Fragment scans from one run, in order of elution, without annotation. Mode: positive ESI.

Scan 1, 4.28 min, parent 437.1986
119.0928 257
269.9157 257
275.2749 223
291.1559 324
304.1154 230
304.2680 331
306.0887 283
309.2565 257
310.8009 304
322.8800 351
350.8477 310
350.8813 236
353.1352 270
354.8229 290
378.1570 230
379.1749 297
380.8887 283
383.7042 310
389.8611 378
391.8429 364
423.2280 243
437.1945 999

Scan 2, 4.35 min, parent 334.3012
104.1056 572
116.9279 363
116.9666 427
132.1025 545
145.9595 554
146.1173 590
204.9294 363
205.0746 536
210.2365 436
220.9949 500
228.2382 454
230.2408 463
240.9279 572
257.9686 463
258.8998 527
269.9196 500
272.2594 999
272.8798 345
273.2657 409
280.7069 409
286.2658 363
306.1549 427

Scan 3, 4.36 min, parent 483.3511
134.1714 203
147.1178 207
160.0806 178
209.1317 199
214.1739 224
214.9110 249
229.1616 216
263.1167 191
319.2416 249
321.2453 195
337.2536 336
338.2735 224
370.8836 195
373.8837 207
386.8314 278
395.3470 187
407.1476 182
412.2839 999
413.2787 265
425.8591 228
432.2034 220
433.8300 207

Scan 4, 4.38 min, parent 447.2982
98.9358 165
145.0288 174
175.1143 188
185.1477 238
192.8141 270
199.0838 234
256.1785 188
260.1797 179
300.2883 234
331.2325 197
332.8163 234
341.8831 261
350.8557 211
350.9004 192
355.7007 192
363.3297 247
370.8712 211
381.0212 229
413.2873 211
419.8270 206
423.0036 220
447.2954 999

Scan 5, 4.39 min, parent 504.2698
92.0985 649
126.0171 666
185.1342 999
240.9221 631
259.0516 666
280.1843 824
300.8987 649
326.2236 613
326.9928 859
345.2416 789
353.8836 912
362.8636 649
370.8636 789
384.3674 982
415.8492 877
432.8492 701
445.9822 701
446.8523 772
446.9236 631
466.8658 806
474.0096 737
487.2784 737

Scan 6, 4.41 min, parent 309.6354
88.0218 965
130.9998 626
160.0783 745
162.9320 610
175.1591 610
204.1019 677
211.9822 711
222.9302 914
237.0969 863
245.9025 694
252.9480 830
258.1017 626
261.9697 677
262.2563 728
263.0880 728
269.2467 610
276.9212 762
286.9251 728
294.9244 779
299.8886 965
304.9523 813
308.1143 999

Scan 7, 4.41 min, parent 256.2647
94.0789 320
105.0250 534
113.0571 351
137.1274 374
171.9728 450
174.9826 359
177.1654 374
178.9489 297
183.9157 381
186.0283 313
196.9400 290
197.1326 336
200.9264 336
204.9154 427
208.9208 305
212.9193 320
217.9381 282
227.0861 343
234.9464 999
237.9460 305
238.9442 328
252.9638 328

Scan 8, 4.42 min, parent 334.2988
102.0943 390
107.0587 418
114.8660 345
115.0046 390
132.1088 500
133.1043 363
146.1220 999
154.0315 400
174.9037 372
178.9248 400
185.9089 490
189.0352 372
195.9307 636
227.8749 518
228.2280 718
229.1497 436
243.8575 581
244.9053 400
257.9738 354
272.2666 963
290.8983 690
317.1129 427

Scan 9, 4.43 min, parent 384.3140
133.1070 304
157.0478 264
162.9370 293
170.0661 344
217.8779 253
235.0950 195
273.9272 253
282.8840 235
285.9363 201
287.9005 373
293.0632 195
304.8931 184
309.1973 299
318.8970 224
327.0394 264
331.1310 195
332.8886 195
336.9106 184
340.2814 241
346.2289 264
374.9077 195
384.3091 999

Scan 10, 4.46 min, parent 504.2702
163.1123 625
198.9492 625
211.1779 484
217.1945 749
239.0549 515
277.1397 531
285.0627 671
314.8434 469
350.8669 671
378.8192 625
379.2258 999
380.3460 703
404.7957 703
404.8317 656
427.2933 531
436.8517 609
446.8647 578
460.7960 718
464.1280 718
468.2334 469
486.2296 578
502.3026 562

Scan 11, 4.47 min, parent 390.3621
133.0655 381
149.0211 484
240.1197 412
247.1700 484
256.9523 639
266.2911 381
266.8561 391
275.0638 474
292.8961 360
300.9017 474
316.9037 474
317.9384 474
322.8800 608
328.3188 628
328.8436 299
330.3095 422
330.8860 999
338.8956 340
346.9135 649
354.9203 319
363.3557 556
390.3636 906

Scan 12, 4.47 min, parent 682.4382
313.2110 155
340.2810 175
346.8506 201
397.3584 258
434.8703 190
437.1909 999
438.1989 397
440.2085 232
445.2258 185
454.8246 180
465.1948 160
476.7800 201
532.2312 170
532.8141 134
546.7926 144
555.7587 227
596.8291 232
598.3558 206
599.7773 170
607.2090 170
610.2515 149
679.4919 299

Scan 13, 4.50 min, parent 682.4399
160.0830 57
259.2208 59
268.2322 57
301.0879 54
341.2796 58
355.0139 58
358.9182 59
403.1839 58
424.4726 68
437.1918 999
438.1965 278
439.1951 106
445.3180 55
453.1463 62
482.8925 58
510.2697 59
511.2818 64
534.4680 64
549.8010 57
559.7983 61
588.7563 55
618.7167 61

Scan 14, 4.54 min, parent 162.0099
88.9553 574
97.9903 317
107.0503 999
108.0653 406
109.0558 346
115.0237 287
115.9685 198
130.0792 455
132.0488 277
133.9733 475
140.0116 326
156.9629 534

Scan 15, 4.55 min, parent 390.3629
150.0219 218
217.0711 192
217.9276 262
241.9508 209
250.1181 205
258.8784 188
276.1104 222
280.0174 240
291.9155 201
309.2145 236
329.1827 157
331.1885 161
332.1194 175
334.9163 192
349.8575 227
350.1998 227
356.9090 244
366.8750 218
370.8784 244
388.2330 183
388.2644 175
390.3584 999

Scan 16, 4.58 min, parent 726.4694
177.1041 94
187.0684 82
312.2506 999
313.2512 140
403.1439 69
430.8810 75
437.2006 90
438.1993 86
449.1161 67
478.2663 92
519.3564 86
555.1960 109
594.7753 67
609.3475 71
613.7349 67
615.8555 82
622.9390 94
636.7205 92
661.3352 67
685.4374 69
712.3419 94
724.4431 75

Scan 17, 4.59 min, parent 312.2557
121.8806 163
139.0576 172
140.9167 203
159.0679 217
160.0728 194
215.0565 176
224.0237 285
226.9327 280
250.9206 230
251.9140 190
258.8961 253
260.8926 199
264.8743 203
272.8808 203
273.0878 158
276.9012 244
278.9165 217
286.9489 267
290.8909 203
294.9656 158
304.9411 185
312.2513 999

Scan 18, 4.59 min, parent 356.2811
173.0957 570
178.0290 650
194.9036 682
201.1062 666
201.1598 603
214.9107 650
219.1063 999
226.9686 888
238.9312 729
260.9302 539
266.8331 523
277.0694 555
286.9894 761
290.8943 713
294.9109 729
294.9383 555
296.9228 745
297.9243 888
331.2099 777
340.0239 555
344.1735 666
354.3318 698

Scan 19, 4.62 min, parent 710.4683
186.1203 138
296.2484 203
337.2463 175
412.2765 152
437.1932 999
438.1945 203
439.2155 161
443.3393 147
506.2815 157
506.7650 157
510.2903 152
511.2793 157
538.0378 249
561.2660 226
586.7892 152
606.2293 322
612.7354 157
618.7071 290
632.7122 203
640.2388 184
652.7044 161
708.4459 157

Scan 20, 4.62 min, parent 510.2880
110.0676 719
128.1177 519
279.1494 706
296.2590 666
384.2460 626
384.8466 759
393.7153 733
395.4260 626
412.8462 679
430.8771 613
431.5131 586
440.7884 533
446.8515 599
460.1082 559
472.2482 679
474.3078 573
475.2526 613
494.8144 546
505.2527 533
507.3920 693
508.3333 533
510.2829 999

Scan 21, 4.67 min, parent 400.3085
141.0162 777
160.0733 602
175.0380 618
200.1545 920
211.0999 618
281.0239 793
295.1953 587
302.2804 793
315.2529 602
317.9319 666
324.9998 984
326.8849 634
327.8854 666
334.9059 808
336.8817 999
341.3648 904
342.1995 984
350.1073 745
352.9265 904
355.8845 730
362.3675 777
380.8737 587

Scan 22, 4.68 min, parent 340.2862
66.0527 192
95.0865 167
121.1033 280
126.9363 226
163.0766 226
163.1096 182
170.1258 226
210.1356 197
213.1652 187
217.2002 162
241.0330 182
242.9420 236
252.2334 236
252.9115 182
256.9014 236
269.9109 177
281.1937 207
296.9130 177
302.1487 162
315.0901 197
319.9527 167
340.2824 999

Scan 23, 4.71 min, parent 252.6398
109.0954 230
133.0909 190
135.1224 202
174.9985 226
181.0703 198
197.1130 206
197.9376 251
198.9042 190
198.9274 417
211.1489 190
216.9277 194
216.9512 226
217.0479 186
217.9278 206
221.9275 194
225.0406 202
234.0198 214
234.9495 999
235.1225 194
235.9394 356
236.9743 202
239.9320 243

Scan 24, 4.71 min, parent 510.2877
123.1158 327
132.1038 495
135.0808 468
137.0621 336
151.0445 460
173.1328 380
181.0381 318
194.9354 353
223.0756 407
237.1091 353
282.2956 318
296.2615 999
362.1780 415
390.7771 477
439.0534 336
456.2473 848
474.2598 353
475.2672 353
494.2487 407
494.5450 415
504.2612 451
507.3567 336

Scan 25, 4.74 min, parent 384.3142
103.0512 288
144.0628 416
148.0215 296
162.1409 471
173.1303 320
187.0525 360
198.1365 272
249.1381 344
250.0620 392
250.9497 328
261.1174 272
265.0856 264
274.2336 312
281.2674 456
295.0314 368
313.1095 360
313.1972 376
318.9080 464
344.3480 296
359.1452 304
364.1758 312
384.3099 999

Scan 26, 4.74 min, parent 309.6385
107.0877 999
133.0979 686
135.0208 812
195.0633 889
197.1187 921
198.0889 593
201.0786 749
203.1399 827
213.1248 843
221.2437 874
225.1243 593
230.8573 624
231.1444 812
243.0787 593
243.1098 968
244.1311 889
253.1306 952
262.0664 656
264.1311 593
267.2044 593
268.9238 702
294.9289 624

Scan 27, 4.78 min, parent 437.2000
173.0804 999
196.9538 638
235.0706 606
296.9679 901
297.3348 589
303.1149 622
321.3881 606
323.8961 720
325.1967 688
329.3201 622
331.1671 573
338.8666 524
346.8360 720
350.8696 770
354.8794 803
367.8856 524
372.3548 589
377.8363 999
379.8727 852
396.8792 688
416.8448 508
421.1971 557

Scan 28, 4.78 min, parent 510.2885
137.0397 584
212.9167 467
225.0853 446
297.1393 446
310.1633 489
314.1729 521
384.8860 457
386.0926 521
392.2528 414
395.1930 553
395.9802 478
399.3635 457
427.2478 436
429.2151 446
430.8361 478
453.5406 521
454.2441 467
469.1411 425
473.8448 414
474.2666 999
484.3015 446
504.2566 446

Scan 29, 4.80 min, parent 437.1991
123.1180 80
140.9571 96
211.1864 109
245.0796 80
276.0644 102
279.0998 113
287.0203 80
300.8743 94
332.2103 102
337.0713 90
338.3139 94
340.8650 88
341.2286 109
351.1461 119
370.8803 105
389.8810 80
390.8595 105
392.8517 94
396.8657 82
418.3283 94
420.4219 113
437.1932 999

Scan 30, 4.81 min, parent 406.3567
111.0318 376
140.9547 298
175.0300 337
176.1237 331
179.0455 285
189.1282 331
230.1210 337
233.1929 337
236.0199 285
242.9234 318
250.8896 305
256.2610 318
264.2731 305
277.8585 409
296.2540 629
300.2881 999
328.8835 266
339.2621 324
344.3214 597
359.2428 460
381.1064 337
403.2722 337

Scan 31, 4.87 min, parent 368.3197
93.9323 333
137.0762 449
149.1366 577
155.1073 525
172.9131 577
216.9484 641
237.1061 435
238.2591 679
259.0260 461
261.8957 589
274.8531 371
278.9372 999
280.9172 487
282.8875 423
284.1802 269
284.8781 359
302.8477 435
329.9306 577
341.2252 320
347.8149 359
352.3214 538
352.3476 333

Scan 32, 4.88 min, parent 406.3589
80.0242 290
81.0702 301
107.0856 340
133.0887 301
184.0749 324
242.9136 312
256.2613 251
274.8894 246
281.1073 257
300.2897 999
301.2918 285
302.3046 234
314.3142 240
323.9178 268
327.1367 279
330.9358 296
332.9034 346
339.8818 312
344.3197 731
363.1895 234
372.8542 246
388.3434 279

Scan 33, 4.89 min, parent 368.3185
99.0406 589
184.0693 568
198.0999 452
211.0361 505
219.1745 326
226.9061 515
233.1534 379
243.8574 400
255.1257 421
261.8826 620
264.8780 505
270.9135 421
279.1529 358
281.2304 337
286.0742 379
303.9110 337
306.9316 547
320.8784 673
325.0999 368
331.2141 526
350.8704 379
368.3144 999

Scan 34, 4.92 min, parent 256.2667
107.0978 456
108.0902 447
125.0966 456
143.9982 473
145.0048 394
170.1284 421
190.9158 394
194.9103 639
196.1424 535
199.9293 605
212.1066 561
213.9238 464
216.9293 430
218.9331 386
231.9402 473
232.9287 438
234.9391 675
235.9417 421
236.0933 394
236.9431 386
241.2616 491
256.2649 999

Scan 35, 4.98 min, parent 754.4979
140.0706 90
177.0277 97
216.9219 85
255.2942 102
273.8449 112
284.1466 99
340.2808 999
341.2827 327
356.9019 85
428.3216 78
434.1287 87
437.1894 175
437.2465 78
438.1979 177
448.2152 87
502.8820 87
517.0616 92
585.8844 80
611.8107 114
702.9674 97
709.5270 109
722.2991 87

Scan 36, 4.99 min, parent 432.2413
107.0945 200
117.0702 146
119.0841 999
133.0613 146
135.0773 196
136.0791 139
147.0627 136
181.0223 168
190.1501 139
213.1162 157
256.2552 139
266.2950 136
273.8651 146
297.8946 150
300.2955 136
321.9059 146
328.2387 139
374.9082 157
383.3936 171
384.8710 136
397.3673 161
429.3529 164

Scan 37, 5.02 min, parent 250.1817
49.0428 481
91.0564 554
96.9342 327
107.0859 481
119.0844 500
140.9147 354
144.9954 445
147.0310 354
176.8797 581
180.7975 563
182.1157 409
183.2017 481
190.8748 291
191.9424 390
198.9252 572
203.0237 463
212.9201 309
216.9390 790
228.1755 390
234.0748 490
234.9527 999
247.1830 472

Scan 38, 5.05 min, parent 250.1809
91.0517 197
95.0462 377
116.0716 393
119.0909 393
131.0476 328
135.0809 295
147.1203 393
154.0514 401
156.9756 262
165.0921 172
175.0434 147
180.9152 393
191.9397 254
196.0632 393
198.9318 999
203.9373 197
207.1137 287
208.9238 369
216.9385 344
234.9443 532
237.8357 65

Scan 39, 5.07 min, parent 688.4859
196.1676 41
209.0848 42
256.9464 40
272.2675 56
274.2746 999
275.2769 267
276.2796 75
280.2377 46
296.2553 150
297.2575 49
368.3124 90

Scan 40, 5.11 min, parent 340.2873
95.0924 621
109.0996 590
110.9710 545
137.1483 651
155.0898 621
174.9143 575
197.1102 515
200.8867 727
203.1000 772
206.8960 590
225.1629 696
230.2379 696
240.2351 681
242.9235 832
254.7446 545
254.8875 590
272.8879 742
275.8431 908
310.6645 999
312.2440 545
329.1758 515
338.2445 545

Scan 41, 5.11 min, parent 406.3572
114.0893 162
132.1010 194
146.1158 159
176.1237 128
179.0712 131
199.0949 194
212.2448 128
233.0957 140
238.2499 131
239.2547 128
256.2623 397
258.9394 131
290.9865 125
296.2556 222
300.2852 999
309.0994 140
317.2334 134
343.8643 153
344.3110 262
345.3166 381
359.3559 140
395.2761 184

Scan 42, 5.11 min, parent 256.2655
107.0885 118
132.1015 143
135.0757 110
139.0696 110
171.0324 115
172.0614 128
175.9760 123
177.0197 128
179.9933 108
181.0220 113
198.9294 128
199.9856 115
202.2138 161
202.7600 108
216.9365 281
217.9689 153
226.9451 120
230.0871 123
234.9553 118
236.1239 153
240.2609 128
256.2619 999

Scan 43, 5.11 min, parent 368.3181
107.0917 179
127.0260 202
197.1995 161
198.9042 193
208.9293 175
210.2481 220
233.8981 202
245.9117 179
260.9597 170
270.9089 184
282.9074 157
290.1863 161
314.8890 175
318.8970 287
320.8962 179
334.2618 152
334.3086 170
334.8511 233
335.3062 148
352.3194 999
366.3384 211
368.3140 354

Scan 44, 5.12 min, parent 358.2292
90.8733 464
131.0634 401
131.0862 366
132.1023 660
142.0217 437
143.0499 482
146.1216 500
187.0823 571
216.1024 473
236.9192 508
256.2572 624
256.3034 392
268.9464 392
272.9306 428
281.8846 384
282.1719 722
296.2523 366
300.2878 999
310.1844 437
311.8856 508
337.3233 375
344.3151 660

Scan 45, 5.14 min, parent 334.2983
99.0309 203
104.0713 183
134.1187 164
137.0436 156
144.8852 195
162.1130 273
166.1082 164
166.9089 156
168.9451 242
172.1099 156
204.9354 160
241.0827 219
242.2464 999
257.9612 156
265.9152 180
276.9047 156
286.2741 254
287.2733 230
290.8918 246
295.2022 242
297.8909 168
316.2178 164

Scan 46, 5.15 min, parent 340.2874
117.0701 519
140.0707 636
140.9147 610
148.9521 519
210.8775 545
217.0568 519
221.1283 532
224.9184 571
232.9046 519
235.8766 493
240.2307 999
242.9423 558
243.8763 688
247.9059 740
252.9164 519
256.9496 675
267.9038 675
270.9400 519
283.0850 636
301.9105 688
313.2115 623
336.3927 506

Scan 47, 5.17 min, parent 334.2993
100.0754 316
118.0902 242
127.0037 237
131.0021 237
132.1007 316
140.0637 195
186.9138 190
189.0518 190
210.0522 218
239.0334 209
242.2438 999
242.9020 218
243.2503 214
245.9119 186
253.1759 190
254.2491 228
276.9146 195
286.2734 776
294.9140 260
295.2056 251
308.9039 223
334.2961 302

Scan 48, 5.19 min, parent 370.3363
64.9469 641
116.0737 494
126.8469 400
131.0887 494
135.0047 505
139.1378 473
151.9995 347
153.0287 526
162.0853 452
180.9474 431
182.8923 389
265.1472 389
268.2426 463
275.8665 463
290.2748 337
318.8803 368
336.8600 337
352.3172 999
353.3211 526
354.3375 473
354.8836 484
368.3063 442

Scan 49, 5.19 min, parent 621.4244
123.0806 118
150.0953 169
207.1424 127
245.1111 121
249.1508 115
281.9050 102
325.2797 105
407.3691 143
418.8905 169
431.8363 159
444.3710 140
472.1325 130
481.2823 146
488.8342 108
493.1135 159
522.3127 105
547.3334 99
555.0991 118
582.3567 137
597.1512 108
619.4062 153
621.4186 999

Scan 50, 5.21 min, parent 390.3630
119.0845 112
129.1354 87
146.1156 110
147.1204 96
149.0178 116
151.8476 87
159.0660 123
175.0172 92
203.0777 127
238.9629 92
240.2690 94
246.8925 92
277.9087 101
284.2964 447
286.3002 116
328.2821 105
328.3196 999
329.3321 152
330.3755 101
336.9185 94
360.7341 89
372.3528 112

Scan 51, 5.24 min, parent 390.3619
117.9650 65
132.0999 125
141.0731 72
146.1174 128
149.0239 113
194.1370 69
199.1514 66
240.2629 90
256.2599 60
284.2922 692
284.3449 73
295.0863 63
295.7495 62
311.9178 60
316.8621 72
327.8750 62
328.3187 999
329.3246 331
330.3224 81
363.4136 84
365.9052 66
371.8836 76

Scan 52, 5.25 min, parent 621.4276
115.0752 733
118.0946 640
139.1402 718
235.1308 952
235.1991 671
239.0981 999
371.8796 624
375.7752 640
387.7207 687
390.8405 562
398.8237 593
437.1942 827
444.2621 624
450.8978 671
453.8336 733
469.1208 890
524.7930 749
534.4924 749
538.9372 578
553.0064 702
557.2803 702
619.3807 562

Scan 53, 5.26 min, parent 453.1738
190.1473 416
211.0943 433
212.2315 358
213.1713 441
238.1549 391
258.2138 358
272.9014 433
296.8073 391
300.2817 733
300.3033 708
301.2877 608
312.9337 425
324.1901 366
324.3441 325
338.1608 341
344.3198 999
345.3211 350
360.8548 350
388.3353 641
450.2054 533
450.3748 841
451.3752 816

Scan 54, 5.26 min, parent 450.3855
111.0864 241
129.0585 192
146.1257 219
215.1768 196
219.1424 201
225.9548 201
254.1580 192
257.1952 227
268.1840 205
273.8650 299
276.9744 196
277.8738 241
289.1746 205
300.2900 999
301.2915 375
302.2875 236
344.3151 299
346.9180 210
388.3426 317
389.3438 263
396.9907 205
414.8542 201

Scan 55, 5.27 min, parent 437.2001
121.1028 439
135.0787 368
138.0293 463
145.1033 359
158.1016 359
215.1419 351
232.0981 455
243.0944 351
255.2151 495
259.1031 399
301.8313 455
303.1171 999
304.1211 471
328.3205 368
352.8708 343
357.9553 368
362.8564 407
378.8661 471
388.8730 359
389.1751 376
414.8500 376
435.3751 351

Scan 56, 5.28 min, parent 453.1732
99.0527 310
133.0797 263
137.1532 273
146.1329 331
179.9749 247
185.0776 273
224.9116 305
238.2501 415
256.2609 352
257.2623 273
284.2073 268
300.2892 999
301.2897 768
344.3150 452
363.3794 258
377.3036 258
382.3700 273
387.6542 326
388.3408 925
425.3266 337
450.3759 836
451.3824 899

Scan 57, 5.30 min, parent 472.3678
111.8571 417
133.1013 604
143.0811 461
157.1054 549
192.9939 615
219.1013 417
252.2150 417
256.2616 999
266.2172 549
276.2699 450
288.2892 461
318.8585 527
336.8820 560
343.1645 494
355.0599 494
381.1692 549
382.7980 461
396.8759 505
404.2481 604
416.9877 439
428.8369 461
455.3138 560

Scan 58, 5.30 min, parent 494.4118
170.9937 484
212.8985 442
240.9131 463
242.2393 431
280.0748 400
300.2956 558
303.0385 620
334.2078 452
335.1575 526
344.3040 673
346.2036 547
362.8489 410
366.8150 400
388.3372 799
388.3947 421
388.9829 452
390.8524 558
432.3658 999
437.1960 431
476.8247 473
478.3417 452
494.4065 736

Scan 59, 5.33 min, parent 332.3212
102.0926 515
107.0856 328
118.0902 298
151.0740 336
156.0923 313
183.0671 350
193.1264 261
198.2261 320
226.2478 291
228.9333 283
251.1798 395
254.0280 373
256.2741 470
264.2681 298
270.2760 999
276.9246 261
288.2890 350
290.9054 373
291.8696 365
312.3252 336
312.3709 350
330.3066 320

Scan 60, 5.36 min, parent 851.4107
130.1226 53
355.9786 64
361.0703 91
436.1830 89
437.1181 58
437.1920 999
438.1988 371
439.2062 133
439.2665 96
440.2057 55
456.2010 69
508.1864 56
510.2735 69
542.3196 65
639.2492 55
644.2071 60
678.7125 71
739.6203 53
742.7664 73
748.6485 47
821.4316 73
848.4829 75

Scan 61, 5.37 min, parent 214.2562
91.0536 500
115.9794 488
117.9692 144
121.0632 377
134.9422 488
138.9618 311
141.1745 544
146.1039 311
152.9523 122
160.1085 455
173.9319 621
174.9775 178
178.9728 477
183.0912 477
199.0025 400
200.9432 422
214.2538 999

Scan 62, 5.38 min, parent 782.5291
190.0156 51
273.1346 41
307.1375 48
331.1746 59
332.8271 44
368.1071 45
368.3122 999
368.3934 50
369.3166 283
369.8569 46
371.2697 52
376.8977 42
437.1906 183
438.1944 89
439.2286 56
480.1961 52
520.5078 43
533.5452 66
594.1751 45
598.7704 53
600.2849 53
679.2095 61

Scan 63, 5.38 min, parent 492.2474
146.9803 136
148.0025 999
148.1207 133
179.0846 127
184.0830 127
229.9937 136
244.0223 133
262.1082 152
272.1690 146
292.1346 149
306.1901 140
307.0922 133
313.1236 140
326.0547 174
326.9209 161
332.9614 177
367.2139 248
368.2244 220
427.8485 146
444.2366 149
463.8066 133
490.3257 130

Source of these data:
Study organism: Bryozoan and Tunicates
MS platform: maXis
Preparation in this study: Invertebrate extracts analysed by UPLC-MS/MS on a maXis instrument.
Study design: Extracts of bryozoan and tunicate invertebrates from a reef were profiled by UPLC-MS/MS for molecular networking.
Material: invertebrate extract (bryozoan or tunicate)
Method: UPLC-MS/MS, maXis
Dataset: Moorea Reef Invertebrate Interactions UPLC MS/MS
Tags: SILAC, Yeast
Accession: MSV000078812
